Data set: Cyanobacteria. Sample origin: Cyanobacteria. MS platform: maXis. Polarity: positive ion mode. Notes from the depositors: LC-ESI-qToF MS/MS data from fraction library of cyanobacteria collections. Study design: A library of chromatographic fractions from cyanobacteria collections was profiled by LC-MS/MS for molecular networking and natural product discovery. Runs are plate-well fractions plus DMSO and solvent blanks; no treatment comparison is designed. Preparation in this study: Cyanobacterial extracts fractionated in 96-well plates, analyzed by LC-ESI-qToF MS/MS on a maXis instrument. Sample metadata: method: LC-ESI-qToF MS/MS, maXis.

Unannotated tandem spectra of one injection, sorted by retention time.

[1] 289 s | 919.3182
257.104 = 294; 291.124 = 246; 313.169 = 225; 325.166 = 174; 346.152 = 183; 405.150 = 324; 501.243 = 180; 529.283 = 204; 611.384 = 216; 615.364 = 243; 633.366 = 1000; 634.368 = 453; 636.379 = 171; 639.380 = 420

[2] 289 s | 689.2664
239.091 = 110; 303.189 = 111; 307.159 = 131; 309.204 = 245; 325.167 = 130; 325.213 = 166; 327.192 = 127; 327.227 = 157; 343.224 = 277; 385.235 = 489; 386.240 = 193; 387.240 = 134; 403.246 = 1000; 404.246 = 174

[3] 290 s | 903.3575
188.079 = 84; 229.079 = 72; 245.116 = 80; 247.084 = 71; 257.111 = 371; 313.176 = 237; 325.166 = 112; 331.185 = 1000; 332.187 = 238; 612.386 = 102; 613.378 = 73; 617.398 = 460; 618.400 = 166; 619.410 = 90

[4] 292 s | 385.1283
149.094 = 91; 207.099 = 175; 235.129 = 43; 247.082 = 33; 291.187 = 42; 309.204 = 1000; 310.208 = 187; 325.213 = 39; 347.286 = 36; 365.308 = 36

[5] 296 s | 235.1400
103.057 = 181; 105.075 = 191; 109.105 = 258; 123.076 = 188; 131.090 = 184; 135.119 = 339; 140.032 = 168; 147.115 = 584; 161.133 = 302; 173.133 = 174; 191.186 = 289; 217.196 = 1000; 219.145 = 171; 233.191 = 282

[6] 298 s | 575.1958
159.114 = 68; 223.099 = 65; 227.192 = 65; 241.112 = 64; 250.053 = 65; 275.202 = 70; 287.166 = 75; 291.192 = 1000; 292.196 = 180; 307.142 = 75; 309.205 = 189; 345.943 = 73; 408.226 = 65; 503.155 = 83

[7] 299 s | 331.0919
155.107 = 110; 195.099 = 86; 201.081 = 81; 207.100 = 213; 217.084 = 180; 229.082 = 1000; 230.085 = 108; 235.100 = 76; 235.130 = 108; 247.133 = 97; 307.154 = 119; 313.177 = 315; 325.169 = 221; 329.168 = 97

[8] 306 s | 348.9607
125.057 = 800; 141.079 = 933; 151.115 = 1000; 228.117 = 850; 237.106 = 733; 245.121 = 750; 267.210 = 783; 271.249 = 700; 276.200 = 916; 282.955 = 816; 293.034 = 750; 299.136 = 850; 331.069 = 717; 346.247 = 767

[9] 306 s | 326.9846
121.066 = 400; 130.074 = 409; 140.058 = 409; 152.063 = 1000; 153.069 = 827; 161.020 = 464; 168.063 = 554; 175.021 = 591; 179.064 = 473; 197.137 = 436; 216.036 = 446; 229.074 = 400; 233.036 = 745; 252.047 = 591

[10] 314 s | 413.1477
97.043 = 684; 148.071 = 658; 189.058 = 697; 211.158 = 645; 265.197 = 671; 266.203 = 658; 278.886 = 711; 309.194 = 671; 321.112 = 711; 329.131 = 816; 352.294 = 856; 378.281 = 1000; 380.300 = 869; 411.244 = 684

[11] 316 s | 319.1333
120.093 = 281; 131.086 = 369; 149.097 = 453; 153.091 = 320; 161.098 = 414; 162.136 = 271; 174.138 = 266; 179.107 = 281; 242.285 = 636; 275.236 = 266; 278.149 = 281; 292.906 = 266; 301.216 = 296; 317.211 = 1000

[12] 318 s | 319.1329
117.073 = 450; 169.103 = 438; 177.091 = 461; 185.131 = 509; 197.129 = 402; 201.130 = 367; 257.065 = 367; 258.279 = 402; 271.206 = 485; 280.239 = 337; 300.208 = 456; 301.216 = 615; 316.228 = 396; 317.214 = 1000

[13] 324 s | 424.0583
96.081 = 75; 131.086 = 90; 133.105 = 77; 159.127 = 80; 171.115 = 78; 206.113 = 84; 239.148 = 77; 255.097 = 91; 268.134 = 80; 276.200 = 83; 291.196 = 77; 360.235 = 1000; 361.236 = 255; 362.234 = 77

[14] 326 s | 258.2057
103.084 = 594; 109.102 = 535; 123.083 = 653; 128.959 = 525; 141.091 = 485; 147.118 = 495; 169.016 = 495; 189.164 = 1000; 208.177 = 495; 214.167 = 535; 233.094 = 545; 238.128 = 594; 247.101 = 554; 256.308 = 891

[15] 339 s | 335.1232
135.079 = 505; 166.067 = 76; 206.129 = 974; 207.096 = 86; 207.130 = 189; 235.132 = 89; 247.131 = 563; 258.279 = 92; 275.163 = 111; 306.902 = 66; 312.730 = 79; 317.205 = 73; 318.216 = 120; 333.206 = 1000

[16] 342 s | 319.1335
119.093 = 136; 128.946 = 148; 139.115 = 151; 144.085 = 166; 145.100 = 160; 147.115 = 133; 191.128 = 136; 276.971 = 151; 301.212 = 195; 302.231 = 180; 317.118 = 142; 317.169 = 290; 317.207 = 1000; 319.134 = 349

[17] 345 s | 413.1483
207.102 = 404; 218.107 = 286; 317.216 = 355; 335.219 = 1000; 336.221 = 685; 352.282 = 360; 353.292 = 271; 357.194 = 364; 371.165 = 271; 371.216 = 360; 389.172 = 295; 411.151 = 266; 411.254 = 379; 411.330 = 315

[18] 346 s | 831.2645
211.154 = 31; 307.211 = 56; 315.160 = 48; 367.224 = 668; 368.229 = 343; 412.249 = 30; 427.246 = 1000; 428.247 = 247; 429.242 = 127; 433.323 = 33; 829.498 = 83

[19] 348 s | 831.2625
307.201 = 69; 367.225 = 937; 368.226 = 238; 427.246 = 1000; 428.251 = 231; 429.251 = 78; 829.503 = 32

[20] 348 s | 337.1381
117.071 = 163; 147.113 = 325; 197.137 = 183; 203.105 = 263; 207.098 = 512; 215.138 = 190; 235.173 = 163; 256.992 = 204; 258.269 = 173; 261.140 = 180; 273.216 = 263; 299.163 = 1000; 317.168 = 311; 335.219 = 519

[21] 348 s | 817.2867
106.073 = 85; 307.221 = 87; 356.910 = 85; 367.225 = 1000; 368.226 = 189; 369.230 = 92; 404.263 = 92; 409.254 = 258; 410.260 = 103; 411.228 = 90; 413.270 = 96; 427.244 = 997; 428.249 = 356; 606.373 = 89

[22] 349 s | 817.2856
237.125 = 96; 367.225 = 894; 368.229 = 276; 372.161 = 87; 409.258 = 134; 410.264 = 241; 413.269 = 139; 427.246 = 1000; 428.245 = 200; 430.264 = 126; 437.223 = 100; 463.182 = 98; 543.849 = 108; 605.272 = 96

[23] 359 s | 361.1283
129.988 = 500; 143.087 = 962; 160.115 = 510; 170.105 = 500; 175.111 = 827; 190.097 = 808; 225.049 = 577; 226.953 = 462; 231.143 = 462; 232.137 = 471; 294.084 = 491; 302.141 = 471; 359.162 = 616; 359.218 = 1000

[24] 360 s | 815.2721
161.100 = 94; 199.037 = 87; 221.090 = 87; 226.951 = 82; 261.138 = 80; 367.224 = 302; 368.230 = 114; 411.113 = 82; 427.245 = 1000; 428.251 = 116; 448.797 = 92; 483.864 = 92; 812.495 = 106; 813.469 = 94

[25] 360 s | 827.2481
148.991 = 36; 250.133 = 40; 282.910 = 45; 286.230 = 42; 307.202 = 175; 308.206 = 86; 367.225 = 506; 368.226 = 152; 383.063 = 38; 413.265 = 37; 419.213 = 44; 427.247 = 1000; 428.248 = 260; 498.355 = 36

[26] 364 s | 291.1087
131.095 = 362; 143.087 = 319; 149.025 = 369; 158.113 = 341; 160.134 = 1000; 177.991 = 333; 200.066 = 369; 201.171 = 377; 229.121 = 384; 231.946 = 326; 233.239 = 333; 249.171 = 413; 273.225 = 413; 289.143 = 384

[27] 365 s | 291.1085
102.095 = 472; 127.118 = 719; 136.093 = 618; 140.111 = 517; 142.122 = 595; 149.025 = 1000; 151.023 = 607; 158.965 = 539; 160.134 = 843; 169.053 = 562; 199.152 = 506; 210.887 = 517; 273.221 = 1000; 289.180 = 494

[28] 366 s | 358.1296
135.081 = 213; 175.112 = 337; 216.144 = 380; 230.104 = 248; 231.100 = 1000; 237.062 = 190; 244.140 = 205; 276.156 = 186; 288.932 = 399; 301.219 = 283; 318.242 = 294; 327.979 = 190; 337.862 = 186; 356.262 = 201

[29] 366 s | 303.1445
104.059 = 69; 117.072 = 69; 141.975 = 69; 145.108 = 81; 162.974 = 84; 241.194 = 110; 245.082 = 81; 259.106 = 73; 274.947 = 73; 285.223 = 83; 292.077 = 76; 301.142 = 1000; 301.218 = 284; 303.144 = 97

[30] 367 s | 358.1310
145.103 = 211; 150.065 = 263; 191.069 = 220; 215.143 = 286; 217.082 = 133; 231.101 = 1000; 232.106 = 270; 258.191 = 245; 275.145 = 128; 301.141 = 517; 301.220 = 133; 318.247 = 231; 339.225 = 130; 341.201 = 179

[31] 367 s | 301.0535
117.069 = 1000; 145.110 = 707; 157.106 = 768; 187.118 = 671; 196.200 = 646; 237.203 = 732; 241.191 = 768; 245.077 = 915; 247.166 = 646; 281.045 = 659; 283.202 = 890; 285.220 = 781; 297.072 = 732; 299.197 = 866

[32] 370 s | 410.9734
132.106 = 596; 225.063 = 663; 231.854 = 730; 285.099 = 573; 298.171 = 584; 312.215 = 618; 313.119 = 652; 335.124 = 1000; 343.233 = 584; 358.101 = 674; 369.085 = 674; 371.158 = 607; 372.165 = 809; 394.360 = 596

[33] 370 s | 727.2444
161.097 = 295; 201.162 = 275; 271.129 = 342; 330.198 = 249; 333.206 = 254; 335.133 = 492; 338.974 = 280; 358.231 = 1000; 359.248 = 285; 381.264 = 254; 383.214 = 285; 413.273 = 259; 418.264 = 254; 446.224 = 264

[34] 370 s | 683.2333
121.069 = 247; 157.059 = 253; 257.145 = 279; 265.172 = 285; 279.145 = 253; 358.236 = 1000; 376.239 = 253; 392.123 = 263; 408.208 = 274; 409.282 = 269; 440.320 = 554; 529.852 = 258; 630.104 = 253; 680.484 = 349

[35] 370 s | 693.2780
128.062 = 35; 157.026 = 36; 173.055 = 32; 199.076 = 32; 301.145 = 42; 336.253 = 38; 347.145 = 34; 358.233 = 1000; 359.238 = 234; 360.249 = 102; 381.208 = 33; 413.268 = 97; 414.268 = 52; 491.280 = 34

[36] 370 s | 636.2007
164.065 = 35; 301.139 = 101; 319.226 = 38; 358.236 = 1000; 359.236 = 269; 360.247 = 185; 361.243 = 53; 362.253 = 34; 634.449 = 71

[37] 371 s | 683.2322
127.035 = 473; 257.149 = 678; 301.146 = 473; 358.234 = 1000; 359.241 = 437; 371.182 = 446; 376.242 = 446; 385.238 = 411; 403.215 = 428; 432.184 = 464; 440.313 = 437; 483.055 = 446; 555.313 = 420; 681.673 = 411

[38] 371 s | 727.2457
189.016 = 635; 239.098 = 770; 252.990 = 797; 283.171 = 608; 301.142 = 608; 359.251 = 1000; 360.253 = 622; 386.895 = 649; 395.231 = 689; 410.069 = 662; 429.265 = 608; 445.258 = 716; 446.246 = 892; 447.268 = 649

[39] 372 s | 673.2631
191.072 = 141; 223.139 = 110; 257.111 = 169; 285.144 = 121; 301.143 = 112; 337.233 = 148; 341.206 = 274; 358.235 = 750; 359.218 = 1000; 360.218 = 368; 360.251 = 569; 392.195 = 373; 393.232 = 112; 394.193 = 151

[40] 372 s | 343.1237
113.063 = 74; 149.097 = 72; 150.027 = 101; 199.076 = 97; 222.124 = 69; 239.137 = 75; 265.189 = 71; 267.072 = 71; 301.139 = 1000; 302.143 = 184; 303.140 = 121; 303.232 = 112; 304.236 = 72; 323.268 = 72

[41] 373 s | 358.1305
103.989 = 250; 164.967 = 168; 186.137 = 174; 191.069 = 1000; 216.114 = 229; 235.130 = 168; 257.112 = 345; 297.245 = 145; 301.143 = 944; 302.142 = 187; 316.686 = 166; 319.231 = 258; 335.191 = 176; 341.209 = 284

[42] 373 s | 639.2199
191.072 = 148; 199.099 = 153; 200.097 = 156; 301.141 = 745; 302.143 = 204; 337.237 = 202; 342.214 = 188; 358.237 = 1000; 359.216 = 554; 360.250 = 686; 363.215 = 199; 363.246 = 194; 365.289 = 151; 553.299 = 191

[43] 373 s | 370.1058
98.061 = 500; 109.102 = 258; 116.071 = 698; 117.072 = 267; 119.083 = 243; 134.100 = 312; 138.144 = 327; 159.086 = 302; 191.182 = 386; 219.177 = 391; 236.167 = 282; 245.176 = 253; 289.281 = 272; 301.141 = 1000

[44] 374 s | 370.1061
93.071 = 853; 103.996 = 486; 116.069 = 990; 121.100 = 504; 143.068 = 550; 163.147 = 752; 219.176 = 1000; 255.147 = 605; 264.160 = 624; 301.142 = 670; 317.126 = 504; 353.207 = 890; 354.211 = 514; 368.231 = 504

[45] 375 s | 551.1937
135.002 = 657; 155.068 = 644; 227.129 = 699; 239.094 = 1000; 312.068 = 849; 315.120 = 726; 337.243 = 644; 350.976 = 657; 391.168 = 767; 439.175 = 781; 479.262 = 891; 507.324 = 712; 532.106 = 699; 548.326 = 657

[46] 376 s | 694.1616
268.093 = 489; 301.141 = 854; 302.145 = 393; 359.218 = 668; 365.192 = 432; 385.252 = 410; 394.192 = 365; 413.273 = 775; 414.267 = 382; 452.185 = 326; 480.249 = 359; 482.217 = 1000; 577.293 = 640; 595.302 = 635

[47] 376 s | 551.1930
111.079 = 606; 168.857 = 662; 199.099 = 606; 243.118 = 705; 273.110 = 606; 337.259 = 676; 377.225 = 817; 403.232 = 648; 449.161 = 634; 465.258 = 1000; 482.265 = 620; 496.860 = 690; 527.992 = 690; 549.338 = 789

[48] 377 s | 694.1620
207.013 = 337; 245.120 = 327; 281.112 = 306; 341.201 = 276; 361.238 = 286; 365.209 = 316; 383.217 = 408; 385.231 = 449; 454.125 = 281; 480.243 = 429; 482.213 = 1000; 483.218 = 388; 577.288 = 500; 578.290 = 286

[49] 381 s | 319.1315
80.033 = 698; 119.085 = 698; 137.137 = 710; 178.998 = 684; 189.089 = 1000; 189.161 = 605; 207.107 = 658; 229.193 = 618; 242.200 = 698; 293.275 = 632; 295.121 = 698; 303.228 = 974; 317.132 = 658; 317.212 = 947

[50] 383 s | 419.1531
149.026 = 670; 162.982 = 511; 163.025 = 477; 173.014 = 466; 179.068 = 545; 185.012 = 511; 273.122 = 534; 293.138 = 875; 335.208 = 614; 349.073 = 488; 351.994 = 511; 377.092 = 1000; 382.249 = 477; 392.207 = 466

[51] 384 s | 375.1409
133.099 = 654; 176.000 = 583; 195.081 = 595; 217.114 = 809; 218.200 = 595; 245.064 = 595; 289.143 = 1000; 297.252 = 654; 298.076 = 607; 304.230 = 738; 325.178 = 595; 335.208 = 833; 354.698 = 654; 358.275 = 560

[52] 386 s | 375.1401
123.088 = 965; 149.136 = 877; 195.137 = 772; 222.133 = 789; 235.096 = 947; 247.043 = 842; 303.099 = 807; 331.212 = 930; 333.236 = 772; 356.125 = 807; 360.179 = 877; 371.215 = 1000; 372.217 = 877; 373.222 = 789

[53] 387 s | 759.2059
167.038 = 183; 341.212 = 289; 363.217 = 413; 363.256 = 337; 415.178 = 247; 486.187 = 167; 524.247 = 196; 632.329 = 1000; 633.331 = 567; 634.341 = 183; 646.338 = 237; 717.426 = 250; 757.418 = 231; 757.464 = 180

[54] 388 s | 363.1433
119.087 = 1000; 121.102 = 873; 158.964 = 825; 177.023 = 778; 193.086 = 857; 238.028 = 762; 276.205 = 825; 295.183 = 778; 303.144 = 778; 305.243 = 762; 325.220 = 936; 326.140 = 921; 331.212 = 809; 352.161 = 793

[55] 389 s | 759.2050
228.131 = 99; 247.062 = 110; 274.136 = 188; 286.108 = 169; 369.214 = 183; 387.223 = 255; 407.221 = 99; 517.613 = 99; 547.333 = 118; 632.330 = 1000; 633.332 = 475; 634.330 = 251; 645.361 = 152; 646.358 = 103

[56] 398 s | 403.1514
123.121 = 432; 131.073 = 508; 184.142 = 424; 221.109 = 637; 271.161 = 508; 283.267 = 439; 324.193 = 424; 327.230 = 1000; 365.314 = 606; 383.330 = 439; 400.251 = 538; 400.309 = 576; 401.228 = 614; 401.273 = 599

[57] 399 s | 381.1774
94.083 = 170; 107.085 = 180; 121.048 = 170; 136.116 = 177; 171.065 = 164; 207.099 = 164; 207.122 = 164; 213.103 = 1000; 214.107 = 430; 227.132 = 164; 255.149 = 626; 256.168 = 220; 297.196 = 426; 339.243 = 964

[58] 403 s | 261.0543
163.156 = 404; 181.187 = 265; 216.154 = 298; 218.075 = 278; 230.930 = 424; 240.116 = 318; 242.041 = 291; 255.905 = 371; 258.279 = 271; 259.084 = 331; 259.117 = 649; 259.163 = 285; 259.217 = 278; 259.284 = 1000

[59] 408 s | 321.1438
129.074 = 89; 137.129 = 75; 139.124 = 82; 147.120 = 85; 149.131 = 108; 151.102 = 73; 181.976 = 75; 199.139 = 142; 223.171 = 157; 237.193 = 76; 249.190 = 75; 305.245 = 321; 319.182 = 111; 319.225 = 1000

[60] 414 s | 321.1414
121.102 = 64; 131.093 = 58; 133.100 = 65; 137.060 = 203; 189.125 = 104; 203.180 = 91; 249.190 = 132; 260.211 = 69; 277.182 = 1000; 278.184 = 154; 295.183 = 61; 318.213 = 54; 319.139 = 67; 319.226 = 398

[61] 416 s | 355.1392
137.060 = 322; 138.066 = 58; 139.067 = 64; 161.135 = 48; 175.105 = 65; 179.108 = 52; 205.207 = 49; 277.181 = 1000; 278.184 = 301; 279.201 = 55; 283.088 = 48; 295.192 = 60; 323.219 = 217; 324.230 = 66

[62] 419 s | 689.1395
217.168 = 71; 284.102 = 71; 300.164 = 74; 319.230 = 90; 321.240 = 1000; 322.243 = 201; 364.106 = 70; 369.235 = 73; 391.107 = 210; 392.115 = 84; 407.173 = 71; 409.296 = 76; 433.236 = 80; 591.018 = 70

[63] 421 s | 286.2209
97.061 = 98; 116.107 = 109; 123.120 = 113; 129.067 = 98; 168.095 = 102; 184.107 = 104; 227.202 = 104; 247.088 = 102; 257.247 = 147; 271.227 = 107; 284.165 = 102; 284.191 = 104; 284.297 = 235; 284.330 = 1000

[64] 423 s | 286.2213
97.098 = 127; 144.101 = 122; 162.138 = 125; 175.144 = 139; 179.178 = 113; 191.070 = 132; 193.156 = 113; 239.229 = 115; 242.248 = 105; 243.212 = 115; 254.218 = 110; 268.301 = 173; 284.295 = 384; 284.331 = 1000

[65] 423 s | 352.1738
115.966 = 361; 116.071 = 1000; 117.074 = 325; 123.121 = 296; 156.086 = 302; 177.164 = 278; 191.139 = 331; 197.209 = 373; 234.756 = 307; 237.219 = 385; 273.117 = 331; 306.128 = 367; 306.241 = 307; 336.247 = 296

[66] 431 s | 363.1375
158.965 = 135; 223.099 = 78; 226.954 = 203; 231.060 = 80; 256.711 = 93; 289.151 = 87; 297.184 = 165; 317.209 = 87; 318.359 = 75; 329.240 = 82; 344.373 = 77; 348.239 = 82; 361.176 = 136; 361.237 = 1000

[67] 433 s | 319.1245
123.116 = 195; 160.132 = 192; 183.915 = 203; 191.114 = 192; 193.106 = 214; 211.209 = 331; 222.015 = 222; 233.194 = 203; 279.049 = 184; 279.226 = 188; 300.184 = 188; 308.215 = 188; 317.174 = 203; 317.211 = 1000

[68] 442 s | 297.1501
107.085 = 65; 121.100 = 121; 127.076 = 68; 167.109 = 77; 173.134 = 68; 177.129 = 71; 195.142 = 97; 215.180 = 79; 223.209 = 113; 233.193 = 111; 251.202 = 1000; 252.203 = 155; 253.205 = 65; 269.212 = 61

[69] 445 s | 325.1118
103.076 = 345; 117.068 = 378; 123.114 = 520; 151.112 = 365; 269.106 = 331; 277.104 = 392; 277.178 = 662; 281.184 = 479; 285.278 = 419; 286.313 = 1000; 289.262 = 608; 290.198 = 405; 307.255 = 358; 323.251 = 892

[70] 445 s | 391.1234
149.025 = 1000; 152.018 = 385; 157.102 = 419; 167.038 = 778; 175.017 = 376; 217.122 = 461; 224.999 = 385; 244.079 = 444; 262.176 = 649; 270.077 = 427; 272.112 = 402; 320.228 = 649; 351.246 = 376; 389.229 = 547

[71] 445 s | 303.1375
107.087 = 544; 121.099 = 557; 135.118 = 1000; 161.098 = 373; 171.119 = 462; 175.147 = 715; 189.166 = 513; 207.138 = 570; 219.138 = 494; 221.155 = 645; 243.209 = 506; 267.205 = 538; 285.224 = 797; 301.142 = 456

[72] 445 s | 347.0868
117.065 = 1000; 131.087 = 981; 131.956 = 852; 161.138 = 815; 163.108 = 815; 166.939 = 889; 167.090 = 815; 167.109 = 944; 173.096 = 833; 248.187 = 815; 279.169 = 852; 286.686 = 870; 301.903 = 815; 325.212 = 833

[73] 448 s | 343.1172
127.107 = 390; 135.083 = 588; 137.028 = 441; 161.136 = 397; 163.146 = 390; 175.013 = 529; 187.114 = 397; 203.050 = 1000; 252.201 = 427; 303.143 = 404; 304.277 = 390; 304.360 = 375; 341.183 = 537; 341.266 = 691

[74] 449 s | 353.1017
127.150 = 129; 142.090 = 126; 189.018 = 674; 223.120 = 136; 225.128 = 131; 271.094 = 1000; 273.114 = 124; 289.226 = 129; 319.304 = 140; 323.214 = 138; 328.050 = 148; 338.337 = 129; 351.194 = 200; 351.248 = 150

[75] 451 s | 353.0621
171.005 = 41; 189.017 = 406; 190.018 = 39; 207.034 = 39; 267.161 = 50; 268.179 = 46; 271.095 = 1000; 272.097 = 117; 273.175 = 66; 285.176 = 32; 297.173 = 34; 303.184 = 55; 331.309 = 39; 332.219 = 62

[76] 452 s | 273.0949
109.120 = 113; 127.132 = 109; 162.105 = 107; 191.189 = 113; 192.181 = 111; 199.125 = 115; 211.206 = 109; 212.210 = 143; 229.216 = 811; 230.221 = 1000; 247.230 = 135; 251.042 = 109; 255.234 = 107; 271.069 = 109

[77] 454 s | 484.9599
92.060 = 542; 149.045 = 496; 150.130 = 443; 201.090 = 1000; 211.094 = 435; 217.086 = 626; 227.047 = 557; 273.110 = 496; 283.055 = 848; 359.267 = 573; 362.298 = 420; 373.100 = 664; 469.268 = 603; 483.280 = 534

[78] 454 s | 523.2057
153.095 = 129; 207.094 = 131; 249.152 = 136; 273.181 = 1000; 274.180 = 175; 275.125 = 175; 297.180 = 810; 298.179 = 248; 453.164 = 136; 481.331 = 216; 481.401 = 131; 521.260 = 163; 521.320 = 273; 521.378 = 175

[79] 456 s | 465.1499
207.033 = 552; 208.036 = 246; 223.064 = 1000; 225.044 = 751; 226.044 = 185; 265.024 = 236; 281.050 = 835; 282.054 = 460; 297.082 = 380; 299.065 = 518; 300.064 = 387; 301.065 = 174; 355.070 = 237; 371.103 = 255

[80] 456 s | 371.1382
121.102 = 557; 137.047 = 594; 145.106 = 613; 162.974 = 528; 205.033 = 745; 230.232 = 575; 247.120 = 575; 257.110 = 594; 267.159 = 519; 282.123 = 1000; 285.006 = 651; 309.217 = 698; 355.068 = 670; 356.069 = 887

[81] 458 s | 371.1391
158.968 = 701; 183.013 = 687; 228.085 = 761; 234.994 = 761; 244.145 = 746; 274.765 = 671; 295.148 = 687; 314.117 = 761; 321.249 = 716; 331.096 = 731; 357.086 = 687; 369.197 = 941; 369.231 = 1000; 369.381 = 716

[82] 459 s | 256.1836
117.092 = 566; 123.112 = 908; 125.061 = 592; 125.105 = 763; 141.161 = 553; 160.987 = 645; 163.145 = 539; 165.167 = 566; 165.899 = 579; 168.925 = 513; 181.081 = 908; 215.891 = 684; 218.196 = 1000; 254.082 = 553

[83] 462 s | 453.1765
136.052 = 960; 170.109 = 662; 176.119 = 784; 254.136 = 716; 257.159 = 676; 280.198 = 703; 287.038 = 676; 287.112 = 879; 295.140 = 825; 370.284 = 811; 413.260 = 1000; 438.359 = 689; 447.951 = 852; 451.316 = 838

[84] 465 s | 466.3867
173.082 = 617; 183.975 = 628; 223.081 = 628; 233.964 = 558; 255.225 = 570; 276.168 = 558; 283.059 = 570; 289.162 = 744; 352.897 = 605; 369.855 = 640; 389.281 = 605; 463.288 = 640; 464.242 = 628; 464.306 = 1000

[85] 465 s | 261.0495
95.084 = 547; 117.967 = 587; 133.106 = 520; 145.116 = 573; 169.090 = 520; 173.104 = 680; 199.117 = 827; 203.184 = 867; 204.109 = 533; 219.131 = 707; 231.178 = 520; 240.113 = 520; 259.074 = 1000; 259.287 = 653

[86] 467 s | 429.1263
134.107 = 320; 176.083 = 365; 180.103 = 573; 181.108 = 461; 183.122 = 360; 226.955 = 545; 289.108 = 337; 301.140 = 1000; 395.300 = 399; 401.320 = 337; 426.302 = 781; 427.241 = 360; 427.294 = 461; 427.357 = 332

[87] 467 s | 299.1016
99.080 = 443; 107.091 = 476; 111.121 = 395; 135.116 = 403; 141.126 = 427; 149.142 = 411; 159.124 = 403; 167.142 = 419; 172.137 = 411; 237.222 = 564; 238.223 = 838; 251.202 = 1000; 258.269 = 459; 297.215 = 395

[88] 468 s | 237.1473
95.086 = 124; 107.085 = 307; 109.103 = 412; 111.125 = 202; 121.102 = 576; 123.118 = 205; 127.115 = 173; 135.118 = 207; 149.131 = 303; 165.165 = 127; 177.008 = 124; 177.164 = 234; 219.211 = 1000; 220.217 = 517

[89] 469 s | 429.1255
111.054 = 390; 132.105 = 325; 150.067 = 377; 179.109 = 344; 189.014 = 669; 246.145 = 364; 267.175 = 422; 311.183 = 344; 329.205 = 357; 363.243 = 351; 367.326 = 364; 385.226 = 520; 427.241 = 792; 427.286 = 1000

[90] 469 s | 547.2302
199.097 = 38; 255.230 = 40; 293.180 = 711; 294.181 = 100; 311.190 = 1000; 312.192 = 106; 315.182 = 35; 329.199 = 194; 330.201 = 55; 461.696 = 36; 540.489 = 34; 545.314 = 34; 545.351 = 46; 545.413 = 40

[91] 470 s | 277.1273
129.067 = 479; 142.080 = 500; 150.125 = 383; 180.970 = 436; 191.101 = 479; 192.073 = 404; 233.231 = 426; 246.211 = 468; 261.259 = 468; 270.153 = 532; 275.113 = 809; 275.157 = 1000; 275.270 = 436; 277.127 = 511
